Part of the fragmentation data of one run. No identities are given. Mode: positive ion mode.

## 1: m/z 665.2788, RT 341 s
99.0760 / 6 | 134.0955 / 7 | 140.0805 / 6 | 145.1044 / 6 | 163.0772 / 6 | 186.1306 / 8 | 197.1004 / 8 | 228.2030 / 7 | 261.0786 / 6 | 265.1230 / 8 | 275.0663 / 7 | 277.1776 / 6 | 289.1959 / 7 | 316.2105 / 8 | 325.1224 / 7 | 334.1763 / 7 | 335.2218 / 8 | 337.1067 / 60 | 337.2161 / 7 | 337.2511 / 9 | 338.1060 / 11 | 341.2539 / 7 | 349.2154 / 7 | 351.1224 / 100 | 352.1223 / 16 | 353.1240 / 7 | 353.1987 / 13 | 415.2367 / 7 | 427.1168 / 8 | 458.2242 / 8 | 491.3368 / 7 | 528.2380 / 7 | 543.3846 / 7 | 590.2346 / 7 | 663.3947 / 8 | 665.2866 / 9

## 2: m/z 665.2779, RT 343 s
111.0802 / 5 | 134.0564 / 5 | 143.0852 / 5 | 155.1056 / 5 | 175.1511 / 5 | 211.0623 / 5 | 226.1682 / 5 | 237.1469 / 6 | 247.0902 / 5 | 257.1197 / 4 | 261.1815 / 5 | 265.1540 / 5 | 305.2058 / 4 | 325.1548 / 5 | 333.1013 / 4 | 333.2012 / 8 | 337.1055 / 89 | 338.1046 / 36 | 339.1076 / 4 | 348.1684 / 6 | 349.2340 / 5 | 349.8809 / 5 | 351.1209 / 100 | 352.1217 / 28 | 353.0782 / 4 | 358.2314 / 5 | 367.1375 / 4 | 387.0721 / 4 | 410.1853 / 4 | 443.3646 / 5 | 477.2687 / 5 | 491.2003 / 4 | 505.7430 / 4 | 507.7438 / 5 | 612.4326 / 5 | 663.4277 / 5

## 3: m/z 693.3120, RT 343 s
107.0849 / 9 | 108.0851 / 9 | 124.0806 / 8 | 163.1056 / 9 | 173.1411 / 9 | 201.1633 / 10 | 227.1321 / 11 | 233.0434 / 9 | 238.0419 / 11 | 249.1573 / 8 | 251.0850 / 8 | 284.0423 / 8 | 295.1572 / 9 | 314.0293 / 8 | 317.1766 / 9 | 322.1500 / 8 | 337.1198 / 8 | 349.2340 / 9 | 351.1192 / 82 | 351.1726 / 9 | 352.1217 / 18 | 353.1390 / 11 | 353.2325 / 8 | 360.2439 / 8 | 363.1934 / 8 | 365.1355 / 100 | 366.1375 / 28 | 367.1357 / 9 | 377.2086 / 8 | 381.2605 / 8 | 524.2926 / 9 | 525.1762 / 9 | 532.8271 / 8 | 578.8273 / 9 | 588.0292 / 8 | 619.3313 / 10

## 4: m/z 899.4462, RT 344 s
92.0544 / 34 | 117.0681 / 99 | 119.0857 / 74 | 126.0618 / 33 | 129.0713 / 82 | 131.0846 / 45 | 133.1050 / 33 | 135.0805 / 42 | 141.0718 / 43 | 145.1013 / 51 | 155.0858 / 40 | 166.0758 / 37 | 167.0828 / 53 | 169.1018 / 84 | 171.1188 / 48 | 186.0954 / 33 | 195.1207 / 43 | 207.1158 / 61 | 219.1191 / 31 | 223.1534 / 37 | 239.1475 / 33 | 241.1547 / 39 | 277.1892 / 39 | 337.2198 / 100 | 419.2236 / 57 | 450.2321 / 36 | 480.2343 / 45 | 539.2559 / 67 | 599.2893 / 46 | 720.3405 / 40 | 771.7961 / 33 | 786.1024 / 35 | 818.3851 / 55 | 819.3806 / 39 | 896.4271 / 72 | 896.5887 / 39

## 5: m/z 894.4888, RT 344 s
91.0544 / 41 | 119.0853 / 56 | 122.1040 / 31 | 130.0699 / 25 | 141.0683 / 42 | 143.0841 / 24 | 145.1034 / 60 | 167.0833 / 29 | 169.1009 / 39 | 171.1170 / 40 | 178.0751 / 50 | 183.1161 / 44 | 184.1395 / 29 | 194.1166 / 24 | 197.0949 / 25 | 197.1295 / 37 | 199.0369 / 24 | 207.1170 / 59 | 222.1375 / 37 | 235.1476 / 34 | 277.1940 / 43 | 279.2174 / 25 | 310.1864 / 28 | 312.8078 / 27 | 397.2411 / 42 | 457.2532 / 43 | 458.2650 / 40 | 479.2321 / 29 | 517.2750 / 60 | 556.3182 / 25 | 577.2986 / 36 | 578.2999 / 32 | 697.3331 / 28 | 807.3674 / 31 | 817.3892 / 100 | 818.3872 / 63

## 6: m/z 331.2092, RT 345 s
105.0337 / 20 | 106.0647 / 5 | 110.1037 / 5 | 113.0990 / 5 | 119.0539 / 4 | 131.9628 / 5 | 141.0967 / 6 | 147.1161 / 5 | 149.0592 / 100 | 150.0637 / 12 | 151.0686 / 5 | 164.0822 / 5 | 177.1223 / 4 | 183.1156 / 5 | 183.1802 / 4 | 203.1819 / 5 | 209.1917 / 4 | 221.0808 / 4 | 226.0845 / 4 | 243.1275 / 4 | 261.1084 / 4 | 265.2494 / 5 | 277.2076 / 4 | 279.2373 / 5 | 282.1521 / 6 | 286.1810 / 4 | 295.1846 / 4 | 302.6684 / 5 | 308.9130 / 7 | 311.1432 / 5 | 314.1562 / 6 | 319.3049 / 4

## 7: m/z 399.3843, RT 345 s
109.1025 / 5 | 113.0715 / 10 | 120.0801 / 5 | 123.1163 / 5 | 147.1210 / 4 | 159.0758 / 18 | 160.0801 / 5 | 160.9845 / 5 | 162.1345 / 4 | 163.0777 / 5 | 171.1039 / 5 | 185.1148 / 4 | 190.0876 / 4 | 201.1266 / 5 | 225.2315 / 5 | 229.1082 / 4 | 262.0982 / 6 | 276.1459 / 6 | 277.0818 / 5 | 279.1443 / 4 | 289.1115 / 5 | 296.2935 / 100 | 297.2983 / 16 | 304.1145 / 4 | 312.2068 / 4 | 318.1015 / 4 | 337.2914 / 5 | 339.1380 / 4 | 347.2136 / 5 | 359.1541 / 4 | 361.2863 / 5 | 363.2732 / 4 | 382.3251 / 5 | 383.2861 / 29 | 384.2935 / 7 | 385.2895 / 5

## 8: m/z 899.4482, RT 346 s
91.0551 / 64 | 95.0506 / 48 | 119.0870 / 68 | 121.1020 / 65 | 132.0975 / 38 | 133.0981 / 59 | 159.1145 / 39 | 171.1168 / 38 | 179.0819 / 39 | 183.1159 / 52 | 193.1013 / 38 | 208.1347 / 38 | 257.1483 / 73 | 277.1938 / 68 | 278.1949 / 79 | 337.2174 / 100 | 338.2206 / 53 | 398.2487 / 39 | 399.2215 / 41 | 419.2136 / 67 | 479.2414 / 56 | 484.2622 / 39 | 494.2147 / 39 | 525.3037 / 39 | 539.2629 / 48 | 540.2606 / 56 | 545.0731 / 39 | 599.2804 / 50 | 600.3281 / 44 | 629.6721 / 44 | 658.2696 / 41 | 818.3870 / 67 | 849.8417 / 56 | 858.3337 / 41 | 895.4305 / 85 | 896.4485 / 73

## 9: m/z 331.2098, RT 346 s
93.0702 / 6 | 95.0894 / 4 | 101.0970 / 4 | 105.0330 / 22 | 106.0386 / 4 | 113.9804 / 5 | 119.0452 / 5 | 119.0870 / 3 | 127.1088 / 4 | 141.1250 / 4 | 149.0596 / 100 | 150.0643 / 12 | 156.1101 / 5 | 163.0700 / 7 | 175.0826 / 4 | 193.1427 / 5 | 207.1148 / 5 | 231.2106 / 4 | 237.2188 / 4 | 255.0800 / 5 | 259.2314 / 4 | 272.0638 / 4 | 272.1163 / 4 | 277.0750 / 4 | 291.1909 / 4 | 293.2022 / 3 | 299.1915 / 4 | 311.1852 / 5 | 314.2830 / 4 | 329.1394 / 4

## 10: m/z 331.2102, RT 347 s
105.0334 / 13 | 106.0368 / 5 | 144.0000 / 3 | 149.0597 / 100 | 150.0605 / 10 | 151.0627 / 4 | 151.0929 / 3 | 152.1187 / 3 | 215.1112 / 4 | 243.1429 / 3 | 259.2570 / 3 | 279.2294 / 4 | 329.2873 / 3

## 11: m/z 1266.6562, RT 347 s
99.0424 / 32 | 107.0848 / 35 | 145.0661 / 31 | 149.1007 / 31 | 152.0599 / 29 | 159.1180 / 29 | 161.0980 / 31 | 195.1134 / 59 | 199.1144 / 53 | 206.1090 / 33 | 221.1270 / 65 | 257.1330 / 31 | 269.1310 / 37 | 278.1584 / 32 | 311.1818 / 29 | 313.1736 / 29 | 329.1719 / 31 | 333.1521 / 29 | 351.1875 / 46 | 351.2127 / 44 | 406.2362 / 29 | 409.2515 / 31 | 469.2753 / 33 | 479.2346 / 33 | 709.3486 / 38 | 731.3322 / 31 | 972.4309 / 58 | 1031.4517 / 88 | 1068.9712 / 32 | 1091.4738 / 91 | 1151.4824 / 100 | 1152.4829 / 56 | 1189.5197 / 33 | 1211.5009 / 51 | 1211.5341 / 53 | 1212.5011 / 50

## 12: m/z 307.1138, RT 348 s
95.0116 / 4 | 95.0853 / 4 | 103.0738 / 4 | 105.0326 / 11 | 107.0852 / 5 | 108.0197 / 6 | 109.0263 / 7 | 123.0463 / 4 | 125.0955 / 5 | 129.0678 / 4 | 135.0808 / 7 | 137.0938 / 4 | 153.0917 / 20 | 163.0745 / 44 | 164.0791 / 4 | 165.0906 / 18 | 167.0999 / 6 | 171.1021 / 12 | 177.0853 / 4 | 177.1272 / 6 | 179.1070 / 10 | 181.1219 / 6 | 189.1246 / 4 | 199.2418 / 4 | 201.1154 / 4 | 208.9416 / 4 | 219.1324 / 4 | 220.1476 / 4 | 245.1886 / 20 | 263.2001 / 13 | 273.1830 / 7 | 284.0155 / 4 | 289.1726 / 4 | 291.1946 / 100 | 292.1961 / 21 | 305.1476 / 4

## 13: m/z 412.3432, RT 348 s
95.0914 / 5 | 100.0919 / 5 | 107.0879 / 4 | 113.0721 / 8 | 115.0870 / 4 | 117.0685 / 5 | 121.1013 / 10 | 150.1291 / 5 | 151.9937 / 4 | 155.1080 / 4 | 159.0764 / 24 | 161.1359 / 4 | 163.0785 / 4 | 164.0796 / 5 | 193.1537 / 4 | 207.1835 / 5 | 219.2091 / 6 | 225.1527 / 5 | 225.9081 / 4 | 237.2226 / 6 | 238.2229 / 5 | 254.2487 / 4 | 257.0655 / 5 | 265.0810 / 5 | 270.0800 / 5 | 277.2139 / 4 | 295.2238 / 4 | 334.1001 / 4 | 345.2621 / 5 | 351.1242 / 5 | 378.3272 / 5 | 379.2986 / 4 | 392.2994 / 5 | 393.1899 / 5 | 395.2910 / 100 | 396.2915 / 25

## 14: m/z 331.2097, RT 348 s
105.0341 / 35 | 119.0854 / 4 | 135.1082 / 4 | 149.0598 / 100 | 150.0638 / 13 | 163.0751 / 4 | 183.1317 / 4 | 207.1778 / 4 | 209.1227 / 6 | 211.1721 / 4 | 221.1902 / 4 | 233.1800 / 4 | 249.2264 / 7 | 261.0787 / 4 | 277.2140 / 4 | 280.2349 / 4 | 289.1490 / 4 | 315.1203 / 7 | 315.1931 / 4 | 329.2069 / 5

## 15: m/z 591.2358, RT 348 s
105.0347 / 7 | 133.1142 / 8 | 162.1091 / 7 | 179.1019 / 10 | 190.1177 / 8 | 192.0996 / 9 | 195.0819 / 9 | 199.0706 / 8 | 215.1812 / 8 | 230.1326 / 8 | 235.1439 / 7 | 255.0769 / 9 | 262.0821 / 9 | 288.1892 / 8 | 293.2044 / 10 | 307.0939 / 100 | 308.0986 / 22 | 309.0948 / 13 | 327.1297 / 7 | 327.1945 / 8 | 331.1873 / 9 | 332.1947 / 10 | 337.1016 / 10 | 347.0156 / 7 | 365.1097 / 9 | 379.1956 / 8 | 386.1759 / 8 | 417.6895 / 7 | 433.1914 / 9 | 497.2296 / 9 | 499.3556 / 8 | 507.3406 / 8 | 535.3545 / 8 | 539.2352 / 8 | 568.3130 / 8 | 588.2849 / 8

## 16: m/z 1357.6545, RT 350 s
129.0745 / 16 | 131.0871 / 20 | 170.9088 / 17 | 181.1032 / 16 | 259.1600 / 17 | 317.2014 / 17 | 320.8059 / 17 | 367.1565 / 16 | 426.2421 / 18 | 435.2730 / 28 | 453.2918 / 18 | 495.2856 / 26 | 497.2601 / 17 | 735.3812 / 21 | 817.3664 / 19 | 997.4545 / 24 | 998.4175 / 19 | 1057.4556 / 27 | 1117.4918 / 47 | 1118.4900 / 36 | 1119.4838 / 16 | 1177.5006 / 38 | 1178.5017 / 33 | 1179.4858 / 21 | 1237.5253 / 59 | 1238.5179 / 100 | 1240.5441 / 18 | 1297.5469 / 72 | 1297.6128 / 30 | 1298.5446 / 82 | 1299.5430 / 29 | 1299.6704 / 23 | 1352.6375 / 21 | 1353.6080 / 24 | 1354.6157 / 24 | 1355.6240 / 19

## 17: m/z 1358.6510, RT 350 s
131.0848 / 16 | 181.1005 / 16 | 211.1113 / 29 | 225.1197 / 16 | 263.1460 / 19 | 265.1553 / 17 | 343.1887 / 18 | 374.2155 / 16 | 435.2727 / 27 | 436.2756 / 24 | 454.2728 / 19 | 496.2947 / 17 | 559.2200 / 17 | 677.3718 / 17 | 735.3649 / 17 | 877.3999 / 19 | 878.3953 / 18 | 937.4263 / 22 | 938.4105 / 27 | 1057.4810 / 34 | 1117.4813 / 35 | 1118.4791 / 31 | 1119.4799 / 21 | 1177.4956 / 63 | 1178.5195 / 52 | 1179.4995 / 30 | 1179.5594 / 24 | 1237.5233 / 100 | 1238.5316 / 52 | 1239.5330 / 40 | 1297.5421 / 89 | 1298.5597 / 72 | 1299.5549 / 28 | 1300.0947 / 17 | 1300.5581 / 19 | 1355.5909 / 17

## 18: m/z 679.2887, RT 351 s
119.0897 / 6 | 159.1280 / 7 | 190.0875 / 5 | 204.0841 / 5 | 204.1267 / 7 | 243.1056 / 5 | 300.1655 / 5 | 308.1689 / 5 | 316.1256 / 5 | 337.1047 / 48 | 337.1524 / 5 | 337.2343 / 6 | 338.1077 / 21 | 339.1561 / 5 | 343.1445 / 5 | 365.1357 / 100 | 365.2083 / 5 | 365.2603 / 5 | 366.1376 / 22 | 372.1375 / 5 | 421.7669 / 5 | 469.2106 / 5 | 469.7063 / 5 | 471.2373 / 5 | 485.8999 / 5 | 496.7609 / 7 | 515.3527 / 5 | 530.2368 / 7 | 543.3093 / 5 | 549.3008 / 5 | 568.7726 / 5 | 571.2459 / 5 | 637.5999 / 5 | 641.3760 / 5 | 659.4237 / 5 | 677.4224 / 8

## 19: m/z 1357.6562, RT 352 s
155.0833 / 13 | 175.0748 / 13 | 177.0720 / 13 | 193.1059 / 22 | 215.1113 / 13 | 223.1492 / 15 | 232.1246 / 13 | 233.1393 / 13 | 237.1643 / 21 | 245.1451 / 13 | 324.1982 / 13 | 403.2225 / 17 | 496.2833 / 16 | 513.3012 / 19 | 555.3093 / 25 | 615.3311 / 16 | 736.3721 / 13 | 814.4224 / 15 | 997.4482 / 13 | 998.4412 / 15 | 1057.4634 / 38 | 1058.4515 / 26 | 1059.4438 / 16 | 1117.4774 / 28 | 1119.4969 / 18 | 1177.4916 / 50 | 1178.5129 / 23 | 1179.5084 / 28 | 1237.5289 / 90 | 1238.5281 / 49 | 1239.5280 / 46 | 1297.5470 / 100 | 1298.5587 / 65 | 1300.5338 / 15 | 1352.5817 / 15 | 1354.6339 / 21

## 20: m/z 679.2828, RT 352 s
133.1027 / 5 | 157.1054 / 5 | 164.0822 / 6 | 168.0898 / 5 | 177.1302 / 5 | 201.1351 / 5 | 204.0927 / 6 | 247.1340 / 6 | 283.2085 / 5 | 294.1743 / 6 | 300.1932 / 6 | 310.3230 / 5 | 320.1937 / 5 | 321.1674 / 5 | 334.2273 / 6 | 335.1907 / 6 | 337.1033 / 50 | 338.1088 / 17 | 339.1011 / 6 | 365.1357 / 100 | 366.1411 / 26 | 367.1315 / 11 | 383.1770 / 7 | 420.2087 / 6 | 439.2087 / 6 | 439.7297 / 6 | 471.3369 / 6 | 476.2188 / 6 | 477.3085 / 6 | 483.2346 / 6 | 504.2373 / 6 | 512.2116 / 5 | 547.7318 / 6 | 578.0861 / 5 | 611.4450 / 5 | 677.3774 / 6

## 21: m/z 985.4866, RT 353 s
105.0698 / 35 | 107.0492 / 24 | 135.0741 / 24 | 147.1122 / 41 | 170.1066 / 27 | 179.0833 / 37 | 182.1027 / 26 | 183.1151 / 48 | 191.1050 / 30 | 193.1004 / 38 | 195.1149 / 44 | 201.1267 / 39 | 203.1083 / 25 | 206.1047 / 25 | 220.1228 / 30 | 221.1311 / 25 | 223.1477 / 41 | 270.1668 / 25 | 304.2077 / 33 | 363.2347 / 80 | 364.2264 / 29 | 504.3044 / 32 | 565.2740 / 44 | 566.2855 / 30 | 625.3035 / 100 | 684.0712 / 29 | 685.3215 / 47 | 686.3033 / 25 | 689.3682 / 27 | 745.3376 / 28 | 806.3545 / 26 | 865.3700 / 39 | 903.4335 / 42 | 905.4393 / 29 | 981.4611 / 37 | 982.5042 / 27

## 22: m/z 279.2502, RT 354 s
93.0702 / 25 | 95.0860 / 75 | 107.0851 / 30 | 109.0692 / 15 | 109.1014 / 100 | 121.1020 / 34 | 123.1170 / 72 | 124.1238 / 17 | 131.0842 / 39 | 135.1141 / 39 | 137.0921 / 21 | 137.1313 / 64 | 138.1381 / 19 | 149.1311 / 27 | 151.1499 / 45 | 159.1167 / 25 | 163.1111 / 15 | 163.1465 / 15 | 167.1039 / 18 | 173.1324 / 28 | 174.1420 / 22 | 177.1278 / 19 | 178.1239 / 18 | 179.1401 / 16 | 181.1238 / 35 | 191.1431 / 18 | 195.1352 / 33 | 209.1540 / 44 | 210.1570 / 26 | 219.1691 / 18 | 219.2136 / 27 | 223.1656 / 45 | 233.2268 / 18 | 243.2091 / 31 | 261.2188 / 36 | 277.2193 / 24

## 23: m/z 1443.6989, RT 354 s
191.0839 / 38 | 199.1519 / 34 | 245.1374 / 31 | 257.1610 / 41 | 269.1527 / 31 | 355.1909 / 30 | 359.1992 / 31 | 373.2212 / 35 | 393.2450 / 31 | 429.2810 / 31 | 437.2355 / 30 | 483.7547 / 32 | 511.0600 / 31 | 567.3036 / 31 | 672.3527 / 32 | 745.3896 / 31 | 762.3735 / 39 | 776.3599 / 43 | 905.0364 / 36 | 1063.4866 / 32 | 1083.4835 / 53 | 1084.4828 / 31 | 1142.8064 / 31 | 1203.5173 / 41 | 1263.5291 / 59 | 1264.5431 / 46 | 1265.5747 / 34 | 1323.5603 / 80 | 1324.5544 / 49 | 1358.5616 / 41 | 1383.5919 / 97 | 1384.5746 / 100 | 1384.9744 / 31 | 1385.5964 / 53 | 1386.5966 / 89 | 1439.6302 / 35

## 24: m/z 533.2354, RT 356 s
105.0341 / 17 | 106.0343 / 9 | 160.9927 / 8 | 163.0752 / 18 | 164.0807 / 4 | 197.0080 / 4 | 341.0688 / 3 | 362.1271 / 100 | 363.1292 / 14 | 399.1164 / 3 | 503.1359 / 33 | 504.1438 / 13 | 505.1407 / 6 | 507.1279 / 6 | 522.1505 / 5 | 531.3619 / 7

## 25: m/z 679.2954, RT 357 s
321.1816 / 4 | 333.1966 / 3 | 337.1044 / 100 | 338.1084 / 27 | 339.1098 / 6 | 365.1351 / 64 | 366.1384 / 16 | 367.1402 / 6 | 441.2222 / 3 | 465.6943 / 3

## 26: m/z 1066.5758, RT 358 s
106.0749 / 28 | 109.0692 / 29 | 109.0983 / 33 | 117.0168 / 28 | 141.0692 / 45 | 145.0991 / 40 | 147.1154 / 54 | 168.0897 / 29 | 169.0998 / 60 | 171.1116 / 42 | 173.1385 / 49 | 179.0854 / 56 | 183.1188 / 68 | 191.0833 / 42 | 193.1001 / 39 | 199.1519 / 28 | 205.1037 / 28 | 209.1320 / 37 | 259.1504 / 41 | 273.1612 / 38 | 275.1783 / 45 | 329.2251 / 54 | 389.2499 / 73 | 449.2696 / 70 | 569.2983 / 53 | 630.3329 / 41 | 651.3083 / 33 | 712.3488 / 28 | 771.3445 / 41 | 809.3683 / 29 | 831.3766 / 48 | 892.3817 / 40 | 989.4535 / 100 | 990.4605 / 87 | 991.4666 / 35 | 1011.4237 / 32

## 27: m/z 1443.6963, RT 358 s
135.0770 / 24 | 143.0852 / 26 | 145.0996 / 24 | 165.0692 / 24 | 221.1280 / 27 | 243.1025 / 27 | 273.1439 / 30 | 283.1649 / 25 | 291.1875 / 27 | 297.1520 / 25 | 349.1967 / 24 | 442.2431 / 24 | 503.2943 / 27 | 536.2886 / 24 | 581.3146 / 31 | 642.3433 / 34 | 701.4058 / 24 | 772.4478 / 24 | 881.4084 / 25 | 1083.4895 / 30 | 1143.4940 / 25 | 1203.5117 / 86 | 1204.5159 / 45 | 1205.5225 / 25 | 1263.5404 / 41 | 1264.5394 / 51 | 1323.5646 / 57 | 1324.5646 / 48 | 1325.5345 / 39 | 1326.5745 / 24 | 1383.5623 / 100 | 1384.5964 / 88 | 1386.6619 / 28 | 1439.6171 / 26 | 1439.6704 / 31 | 1440.6522 / 36

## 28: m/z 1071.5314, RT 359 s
105.0698 / 47 | 117.0700 / 38 | 129.0698 / 44 | 143.0844 / 35 | 157.1013 / 84 | 169.1007 / 42 | 171.1128 / 34 | 189.9560 / 35 | 209.1246 / 47 | 212.1556 / 45 | 221.1300 / 42 | 251.1793 / 72 | 260.1543 / 36 | 263.1454 / 51 | 321.1764 / 50 | 329.2179 / 56 | 389.2470 / 65 | 449.2617 / 100 | 450.2744 / 35 | 471.2581 / 38 | 532.2693 / 42 | 591.2964 / 56 | 651.3137 / 59 | 652.3215 / 41 | 711.3414 / 63 | 771.3599 / 77 | 772.3525 / 44 | 831.3801 / 64 | 891.4005 / 49 | 893.4094 / 41 | 951.4172 / 77 | 959.7775 / 38 | 1067.4987 / 80 | 1068.5084 / 35 | 1069.4159 / 36 | 1069.4969 / 43

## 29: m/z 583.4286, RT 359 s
124.0850 / 84 | 131.0461 / 58 | 133.0831 / 100 | 144.0764 / 55 | 153.1062 / 55 | 165.1332 / 63 | 177.1196 / 58 | 179.1045 / 61 | 233.1895 / 66 | 267.1341 / 61 | 289.0674 / 58 | 291.1876 / 61 | 309.1891 / 55 | 317.1305 / 63 | 319.1201 / 55 | 337.1075 / 76 | 341.2944 / 58 | 363.1594 / 58 | 381.1634 / 58 | 405.0869 / 55 | 407.2075 / 55 | 413.2192 / 82 | 423.3529 / 58 | 435.3252 / 71 | 438.1924 / 66 | 452.2256 / 68 | 461.0847 / 61 | 515.5424 / 79 | 525.1625 / 58 | 527.2424 / 55 | 543.8669 / 61 | 562.7523 / 58 | 565.3354 / 55 | 567.2802 / 82 | 574.8713 / 87 | 581.2648 / 58

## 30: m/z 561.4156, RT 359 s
102.0650 / 24 | 103.0537 / 25 | 113.0609 / 23 | 119.0843 / 25 | 121.0594 / 23 | 133.0876 / 51 | 149.0979 / 23 | 177.1037 / 24 | 232.1276 / 24 | 233.1907 / 51 | 249.1448 / 23 | 255.1531 / 24 | 263.2034 / 23 | 264.1785 / 22 | 277.0916 / 25 | 277.2157 / 64 | 293.2131 / 30 | 295.0752 / 24 | 319.2302 / 24 | 331.2038 / 30 | 343.1852 / 23 | 380.6745 / 23 | 408.2546 / 24 | 431.2402 / 23 | 444.7682 / 25 | 474.2161 / 27 | 496.8269 / 23 | 498.5028 / 25 | 509.9909 / 29 | 510.5254 / 24 | 552.8623 / 100 | 552.9089 / 26 | 553.3671 / 23 | 559.3371 / 33

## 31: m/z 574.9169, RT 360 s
233.0773 / 5 | 381.0916 / 3 | 573.1731 / 100

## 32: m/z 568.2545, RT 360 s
105.0342 / 27 | 149.0601 / 100 | 150.0625 / 12 | 193.0859 / 39 | 194.0891 / 7 | 341.1014 / 52 | 342.1031 / 14 | 385.1306 / 4

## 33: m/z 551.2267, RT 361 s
105.0330 / 38 | 149.0593 / 100 | 150.0646 / 5 | 151.0677 / 4 | 193.0859 / 49 | 194.0904 / 3 | 341.0992 / 11 | 346.7563 / 3 | 385.1342 / 4 | 427.7623 / 3 | 519.2989 / 4 | 520.3074 / 3

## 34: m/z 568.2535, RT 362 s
91.0556 / 5 | 105.0334 / 30 | 106.0359 / 3 | 149.0589 / 100 | 150.0617 / 12 | 193.0858 / 38 | 194.0912 / 6 | 341.1001 / 67 | 342.1036 / 11 | 365.1339 / 3 | 385.1216 / 3 | 471.0907 / 3 | 561.2439 / 3

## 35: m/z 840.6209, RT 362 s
107.0499 / 47 | 111.0446 / 51 | 131.0689 / 51 | 133.0890 / 47 | 149.1028 / 45 | 161.1334 / 92 | 166.1004 / 45 | 176.0865 / 53 | 176.1049 / 45 | 179.0007 / 45 | 193.0460 / 51 | 223.1017 / 51 | 233.1888 / 100 | 237.1224 / 45 | 257.1930 / 67 | 259.2058 / 71 | 262.0402 / 47 | 299.2087 / 55 | 381.2178 / 90 | 401.1068 / 45 | 419.2350 / 45 | 420.2616 / 49 | 435.2505 / 45 | 457.2969 / 47 | 463.1064 / 47 | 477.2476 / 51 | 477.2997 / 47 | 479.2372 / 45 | 583.3759 / 45 | 601.7974 / 55 | 630.2759 / 45 | 687.2885 / 51 | 790.3729 / 55 | 823.5389 / 73 | 824.5259 / 86 | 837.5209 / 49

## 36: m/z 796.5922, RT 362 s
89.0630 / 33 | 115.0528 / 24 | 133.1027 / 29 | 147.0802 / 29 | 149.1028 / 25 | 160.9845 / 27 | 163.0751 / 34 | 169.0811 / 24 | 175.1063 / 29 | 209.1026 / 27 | 223.0423 / 24 | 225.1198 / 24 | 233.1887 / 65 | 234.1888 / 36 | 245.1437 / 25 | 265.1748 / 35 | 277.2153 / 24 | 278.2216 / 38 | 279.1076 / 25 | 361.2182 / 25 | 365.1324 / 68 | 389.2492 / 25 | 397.2495 / 26 | 437.2207 / 26 | 507.2734 / 32 | 529.3354 / 25 | 547.2246 / 25 | 547.2944 / 36 | 559.6670 / 30 | 601.8511 / 33 | 638.3284 / 31 | 697.8322 / 26 | 707.3057 / 25 | 779.5167 / 100 | 780.5236 / 57 | 794.8143 / 25

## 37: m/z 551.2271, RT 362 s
93.0740 / 10 | 105.0340 / 27 | 124.0828 / 9 | 141.1156 / 9 | 141.9909 / 10 | 149.0591 / 100 | 150.0672 / 14 | 185.1202 / 10 | 191.1005 / 10 | 193.0861 / 38 | 194.0934 / 10 | 207.0947 / 8 | 212.9180 / 9 | 243.9000 / 11 | 255.1816 / 8 | 267.1894 / 9 | 277.2207 / 9 | 294.2151 / 10 | 295.0957 / 12 | 329.2080 / 8 | 353.1241 / 10 | 359.1389 / 9 | 365.1628 / 9 | 374.9160 / 8 | 395.2941 / 8 | 422.2613 / 9 | 450.2827 / 10 | 509.2682 / 8 | 514.3377 / 8 | 519.8085 / 10 | 526.3843 / 10 | 526.9910 / 13 | 528.4895 / 9 | 531.3364 / 8 | 537.9615 / 9 | 547.3455 / 8

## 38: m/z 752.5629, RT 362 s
115.0741 / 29 | 119.0885 / 28 | 121.0628 / 30 | 121.1032 / 34 | 133.0905 / 30 | 135.0837 / 33 | 147.0800 / 54 | 149.0995 / 35 | 215.1491 / 38 | 233.1878 / 68 | 245.0534 / 28 | 364.1908 / 30 | 365.1370 / 46 | 380.8956 / 29 | 394.6974 / 35 | 394.7290 / 30 | 405.2190 / 31 | 429.2440 / 28 | 440.2635 / 30 | 462.1100 / 35 | 484.2491 / 29 | 515.2535 / 28 | 527.3199 / 33 | 544.7482 / 35 | 544.7808 / 33 | 574.2612 / 31 | 602.2462 / 31 | 613.3245 / 29 | 634.7866 / 29 | 664.2980 / 28 | 672.3373 / 31 | 673.3447 / 28 | 694.2860 / 30 | 698.2787 / 34 | 735.4769 / 100 | 736.4930 / 41

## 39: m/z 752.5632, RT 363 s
105.0351 / 60 | 132.1090 / 97 | 163.0802 / 78 | 168.0924 / 55 | 173.0862 / 60 | 177.1117 / 73 | 181.1112 / 55 | 233.1910 / 100 | 234.1922 / 75 | 246.1441 / 55 | 274.1702 / 70 | 277.1115 / 70 | 277.2141 / 85 | 278.2192 / 85 | 283.1612 / 60 | 296.1042 / 60 | 297.1453 / 60 | 297.9341 / 60 | 362.1674 / 58 | 364.1890 / 58 | 365.1387 / 90 | 390.2267 / 58 | 413.2192 / 73 | 421.2731 / 55 | 424.2107 / 60 | 427.1416 / 55 | 433.2451 / 60 | 451.7015 / 65 | 454.2290 / 60 | 544.2797 / 62 | 544.7530 / 62 | 567.3607 / 85 | 570.7093 / 60 | 581.7539 / 65 | 735.4871 / 100 | 737.5086 / 75

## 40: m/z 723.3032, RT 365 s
160.9920 / 3 | 163.0758 / 5 | 381.1086 / 100 | 382.1115 / 24 | 383.1095 / 12

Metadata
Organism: Homo sapiens
Instrument: maXis
Preparation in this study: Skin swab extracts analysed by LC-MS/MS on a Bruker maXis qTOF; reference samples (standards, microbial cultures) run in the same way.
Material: skin swab
Data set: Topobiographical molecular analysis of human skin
